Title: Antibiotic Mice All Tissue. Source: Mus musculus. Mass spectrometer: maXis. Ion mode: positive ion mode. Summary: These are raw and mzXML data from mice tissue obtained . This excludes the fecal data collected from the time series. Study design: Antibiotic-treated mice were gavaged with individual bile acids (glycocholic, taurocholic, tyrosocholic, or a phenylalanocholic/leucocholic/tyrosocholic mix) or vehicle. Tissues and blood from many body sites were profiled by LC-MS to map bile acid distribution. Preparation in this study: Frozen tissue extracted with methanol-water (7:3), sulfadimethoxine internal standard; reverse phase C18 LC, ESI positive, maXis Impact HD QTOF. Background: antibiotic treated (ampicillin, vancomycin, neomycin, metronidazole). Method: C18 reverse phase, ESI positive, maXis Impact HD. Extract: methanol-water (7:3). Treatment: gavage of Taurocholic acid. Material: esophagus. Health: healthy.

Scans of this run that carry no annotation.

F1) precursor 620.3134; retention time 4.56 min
125.990/5;269.941/3;287.947/4;289.943/7;291.940/5
311.949/4;329.958/3;331.953/12;333.950/3;349.968/3
351.959/7;352.943/4;353.956/6;354.941/4;393.972/21
395.969/6;413.977/11;415.975/17;416.957/4;455.987/18
457.982/7;475.994/24;477.991/40;478.987/6;494.009/3
540.007/100;541.016/10;558.018/33

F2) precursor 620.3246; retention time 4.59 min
248.986/3;269.936/3;287.945/6;289.941/8;290.930/5
291.941/5;309.951/3;329.963/4;331.951/7;333.950/4
351.962/6;353.960/4;373.968/6;391.977/4;393.973/16
395.969/4;411.981/4;413.979/10;415.970/16;455.990/14
457.978/9;475.998/20;477.990/39;478.980/4;540.007/100
541.003/12;558.016/32;559.017/5

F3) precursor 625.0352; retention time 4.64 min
331.955/2;393.972/4;455.986/2;475.994/3;477.989/5
540.006/14;541.011/3;558.017/5;622.030/100;623.031/25

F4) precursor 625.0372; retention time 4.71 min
351.958/3;393.973/3;413.976/2;415.975/3;455.990/3
475.996/4;477.990/8;540.008/18;541.010/4;558.014/6
622.031/100;623.033/24

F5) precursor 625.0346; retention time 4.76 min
393.973/4;413.971/2;415.972/3;455.988/3;475.989/2
477.990/7;540.005/15;541.004/2;558.016/5;622.030/100
623.031/28

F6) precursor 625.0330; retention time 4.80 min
331.951/2;393.968/3;413.976/2;455.986/3;475.995/3
477.989/6;540.006/15;541.010/3;558.016/4;622.029/100
623.031/25

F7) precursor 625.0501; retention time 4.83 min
331.954/3;393.971/5;413.975/3;415.971/3;455.987/4
475.994/5;477.989/7;540.007/16;541.005/3;558.018/6
622.030/100;623.033/24

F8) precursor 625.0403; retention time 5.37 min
393.971/3;413.979/3;455.987/3;475.994/2;477.991/5
540.007/12;541.010/2;558.015/4;622.031/100;623.031/27

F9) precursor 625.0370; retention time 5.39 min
331.958/2;393.970/4;413.976/2;415.977/2;455.984/3
475.992/3;477.993/6;540.007/13;541.014/2;558.015/5
622.029/100;623.032/26

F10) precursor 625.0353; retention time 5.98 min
331.950/2;393.970/3;415.973/2;455.988/3;475.990/3
477.991/7;540.007/15;541.005/4;558.019/4;622.028/100
623.032/28

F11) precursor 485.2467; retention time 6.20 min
130.054/6;162.029/6;179.043/12;184.073/100;185.083/12
186.053/6;307.083/5;443.997/6

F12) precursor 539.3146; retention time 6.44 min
86.094/7;104.107/93;105.105/4;146.979/12;167.048/3
176.998/2;180.959/2;184.074/6;301.056/2;337.226/4
337.275/9;359.268/3;455.187/2;473.194/6;483.246/100
484.260/8;502.277/6;502.327/13;503.259/3;503.341/5
509.774/4

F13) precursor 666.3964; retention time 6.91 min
86.097/2;155.018/2;184.042/2;184.073/100;185.080/11
207.172/2;337.268/3;540.011/2;622.025/16;623.025/4

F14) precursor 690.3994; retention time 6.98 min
102.088/5;126.057/5;131.046/5;184.074/100;185.071/12
377.190/6;410.962/5;507.327/14;622.032/8;631.320/6

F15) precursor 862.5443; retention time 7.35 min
86.096/4;104.108/24;109.023/7;123.115/4;184.035/5
184.073/100;185.074/12;341.312/5;524.377/5;546.340/13
547.359/6;580.331/7;672.217/5

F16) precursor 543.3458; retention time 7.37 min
86.100/3;104.106/98;146.979/10;184.075/6;198.960/2
240.101/3;341.313/9;364.035/2;443.250/4;477.229/4
478.250/2;487.216/4;487.278/100;488.280/8;506.294/3
506.365/5;507.352/4;535.256/2;543.347/4

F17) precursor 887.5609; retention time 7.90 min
79.054/6;91.053/7;109.103/6;155.011/6;156.947/5
161.130/5;177.164/6;184.073/100;185.076/5;207.176/5
283.006/6;283.995/5;341.307/27;342.307/6;367.174/6
442.213/6;488.352/6;627.539/30;628.546/15;629.538/8
797.439/5;828.538/5;830.543/5

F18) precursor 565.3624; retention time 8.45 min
133.956/4;163.145/4;184.070/8;310.271/4;377.303/4
435.285/7;565.362/100

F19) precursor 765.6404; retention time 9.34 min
86.097/4;95.090/3;124.999/6;164.007/5;184.073/100
185.076/12;314.286/3;347.287/4;365.298/13;367.320/8
368.338/3;577.522/4;623.503/6;626.476/4;667.993/3
762.595/6

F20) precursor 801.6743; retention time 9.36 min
136.120/4;146.979/5;184.041/9;184.073/100;185.075/8
187.117/3;198.100/3;373.189/3;390.223/3;401.282/4
401.341/29;402.346/12;403.308/3;403.337/3;621.477/9
766.540/3

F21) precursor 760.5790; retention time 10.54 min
101.071/6;125.000/11;153.132/7;179.173/5;183.040/6
184.073/100;185.073/18;188.148/6;292.964/6;573.829/6

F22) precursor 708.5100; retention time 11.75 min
222.880/11;439.205/12;440.211/6;495.186/5;495.267/87
496.275/23;497.269/4;551.329/100;552.337/40;553.328/5
607.388/81;608.394/42;609.388/9;610.392/2;639.517/2
663.289/3;663.456/56;664.210/2;664.461/32;665.487/7
708.515/5

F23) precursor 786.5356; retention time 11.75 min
86.096/7;124.086/100;125.080/7;138.908/5;144.938/5
184.073/74;264.271/5;368.991/5;439.230/6;495.236/6
495.274/10;551.326/7;607.392/20;608.429/5;663.454/11
664.445/8

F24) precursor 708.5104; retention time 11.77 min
222.882/5;383.147/3;439.202/12;440.209/4;495.269/73
496.268/25;497.277/2;551.235/3;551.328/100;552.270/2
552.335/43;553.335/5;607.213/2;607.391/96;608.302/3
608.395/43;609.404/9;663.343/3;663.455/66;664.458/34
665.458/9

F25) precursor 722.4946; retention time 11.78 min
142.936/5;231.128/4;334.992/4;369.344/4;439.199/4
495.103/4;495.267/25;496.271/9;551.332/40;552.328/13
607.332/6;607.390/26;608.398/14;609.397/3;663.457/12
664.459/14;685.274/5;685.433/100;686.443/8

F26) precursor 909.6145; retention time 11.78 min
124.088/46;206.140/11;247.167/100;248.167/23;393.050/7
685.465/10;686.440/5;745.107/5;745.392/7;852.724/5
906.534/5

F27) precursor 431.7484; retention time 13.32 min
86.096/27;125.004/10;153.989/11;163.016/20;167.002/22
169.018/12;174.989/13;176.979/8;179.012/9;181.010/8
182.991/12;184.047/9;184.075/100;186.988/19;189.006/30
190.998/10;191.035/11;196.006/10;197.020/9;199.000/10
209.012/14;211.027/16;221.026/9;221.057/9;233.083/9
237.043/9;241.044/11;419.264/17

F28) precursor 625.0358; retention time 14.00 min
393.970/4;413.977/2;415.969/2;455.986/3;475.996/4
477.991/8;540.007/18;541.011/3;558.020/5;622.029/100
623.032/24
